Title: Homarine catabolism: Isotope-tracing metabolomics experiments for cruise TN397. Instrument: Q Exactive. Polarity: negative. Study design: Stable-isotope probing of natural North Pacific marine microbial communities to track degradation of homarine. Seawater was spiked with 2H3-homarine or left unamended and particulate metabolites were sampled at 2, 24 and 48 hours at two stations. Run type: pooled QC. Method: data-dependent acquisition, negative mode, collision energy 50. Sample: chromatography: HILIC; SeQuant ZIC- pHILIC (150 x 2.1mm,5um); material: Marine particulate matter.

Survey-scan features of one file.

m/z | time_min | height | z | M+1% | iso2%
176.0823 | 4.27 | 1.2e5 | - | - | -
173.0462 | 4.27 | 1.1e5 | - | - | -
193.0727 | 4.27 | 1.1e5 | - | - | -
187.0731 | 4.27 | 1.1e5 | - | - | -
152.0821 | 4.27 | 1.1e5 | - | - | -
93.0447 | 4.27 | 1.0e5 | - | - | -
156.0559 | 4.27 | 1.0e5 | - | - | -
137.0711 | 4.27 | 1.0e5 | - | - | -
96.0080 | 4.27 | 9.4e4 | - | - | -
158.0716 | 4.27 | 9.4e4 | - | - | -
79.0290 | 4.27 | 9.3e4 | - | - | -
205.0726 | 4.27 | 9.1e4 | - | - | -
85.0396 | 4.27 | 9.1e4 | - | - | -
176.0935 | 4.27 | 9.0e4 | - | - | -
230.1046 | 4.27 | 9.0e4 | - | - | -
228.0890 | 4.27 | 8.7e4 | - | - | -
93.0195 | 4.27 | 8.4e4 | - | - | -
146.0464 | 4.27 | 7.8e4 | - | - | -
222.0630 | 4.27 | 7.8e4 | - | - | -
119.0353 | 4.27 | 7.7e4 | - | - | -
151.0505 | 4.27 | 7.6e4 | - | - | -
126.0299 | 4.27 | 7.4e4 | - | - | -
174.0667 | 4.27 | 7.3e4 | - | - | -
129.0183 | 4.29 | 7.8e4 | - | - | -
61.0358 | 4.29 | 7.6e4 | - | - | -
114.9352 | 4.31 | 2.1e5 | - | - | -
82.0286 | 4.31 | 4.4e5 | 1 | 5 | -
116.0243 | 4.31 | 2.1e5 | - | - | -
161.0461 | 4.31 | 1.2e5 | - | - | -
72.0160 | 4.31 | 9.5e4 | - | - | -
183.0670 | 4.31 | 8.2e4 | - | - | -
134.0588 | 4.31 | 7.3e4 | - | - | -
76.9868 | 4.33 | 1.6e5 | - | - | -
61.0173 | 4.34 | 3.1e5 | - | - | -
114.9352 | 4.36 | 1.9e5 | - | - | -
249.1780 | 4.38 | 8.7e4 | - | - | -
106.0968 | 4.38 | 7.5e4 | - | - | -
61.0175 | 4.38 | 5.2e5 | 1 | 6 | 5
82.0286 | 4.38 | 4.1e5 | - | - | -
105.9821 | 4.38 | 9.7e4 | - | - | -
248.7654 | 4.38 | 9.7e4 | - | - | -
122.0349 | 4.38 | 2.8e5 | 1 | 9 | -
89.0232 | 4.39 | 4.5e5 | - | - | -
130.0400 | 4.43 | 3.3e5 | - | - | -
114.9352 | 4.43 | 1.9e5 | - | - | -
94.0399 | 4.45 | 8.0e4 | - | - | -
96.9763 | 4.48 | 3.0e5 | - | - | -
114.9352 | 4.48 | 1.9e5 | - | - | -
122.0349 | 4.49 | 3.0e5 | - | - | -
82.0286 | 4.51 | 4.6e5 | - | - | -
122.0349 | 4.51 | 3.6e5 | - | - | -
107.0369 | 4.51 | 1.3e5 | - | - | -
105.9825 | 4.51 | 1.1e5 | - | - | -
106.0965 | 4.51 | 7.6e4 | - | - | -
117.0198 | 4.51 | 7.5e4 | - | - | -
76.0028 | 4.51 | 7.4e4 | - | - | -
248.7664 | 4.52 | 1.3e5 | - | - | -
249.1833 | 4.52 | 8.9e4 | - | - | -
249.9767 | 4.53 | 4.8e5 | - | - | -
114.9352 | 4.56 | 2.0e5 | - | - | -
61.9959 | 4.56 | 3.2e5 | - | - | -
61.9981 | 4.56 | 7.8e4 | - | - | -
82.9530 | 4.56 | 8.6e4 | - | - | -
122.0349 | 4.58 | 3.2e5 | - | - | -
61.1149 | 4.58 | 1.7e5 | - | - | -
152.0457 | 4.58 | 8.0e4 | - | - | -
134.0462 | 4.58 | 7.7e4 | - | - | -
76.9868 | 4.58 | 3.4e5 | - | - | -
249.9702 | 4.58 | 1.6e5 | - | - | -
115.0291 | 4.58 | 7.4e4 | - | - | -
61.0173 | 4.59 | 5.1e5 | - | - | -
80.9640 | 4.60 | 3.0e5 | - | - | -
122.0349 | 4.61 | 3.1e5 | 1 | 6 | -
61.0167 | 4.62 | 4.2e5 | - | - | -
164.0710 | 4.64 | 3.5e5 | - | - | -
61.1149 | 4.64 | 1.7e5 | - | - | -
100.0393 | 4.65 | 8.9e4 | - | - | -
130.0401 | 4.66 | 5.5e5 | - | - | -
111.0553 | 4.66 | 5.1e5 | - | - | -
118.0400 | 4.66 | 4.8e5 | - | - | -
122.0349 | 4.66 | 4.1e5 | - | - | -
86.0236 | 4.66 | 3.3e5 | - | - | -
107.0240 | 4.66 | 2.8e5 | 1 | 8 | -
89.0134 | 4.66 | 2.1e5 | - | - | -
69.0082 | 4.66 | 1.7e5 | - | - | -
84.0192 | 4.66 | 1.6e5 | - | - | -
189.0777 | 4.66 | 1.6e5 | - | - | -
123.0666 | 4.66 | 1.4e5 | - | - | -
174.0779 | 4.66 | 1.3e5 | - | - | -
165.0776 | 4.66 | 1.1e5 | - | - | -
133.0398 | 4.66 | 1.1e5 | - | - | -
110.0430 | 4.66 | 1.0e5 | - | - | -
119.0240 | 4.66 | 9.7e4 | - | - | -
94.0399 | 4.66 | 9.2e4 | - | - | -
109.0508 | 4.66 | 9.2e4 | - | - | -
122.0713 | 4.66 | 8.6e4 | - | - | -
151.0617 | 4.66 | 8.4e4 | - | - | -
135.0302 | 4.66 | 8.2e4 | - | - | -
188.0935 | 4.66 | 8.1e4 | - | - | -
73.0157 | 4.66 | 7.7e4 | - | - | -
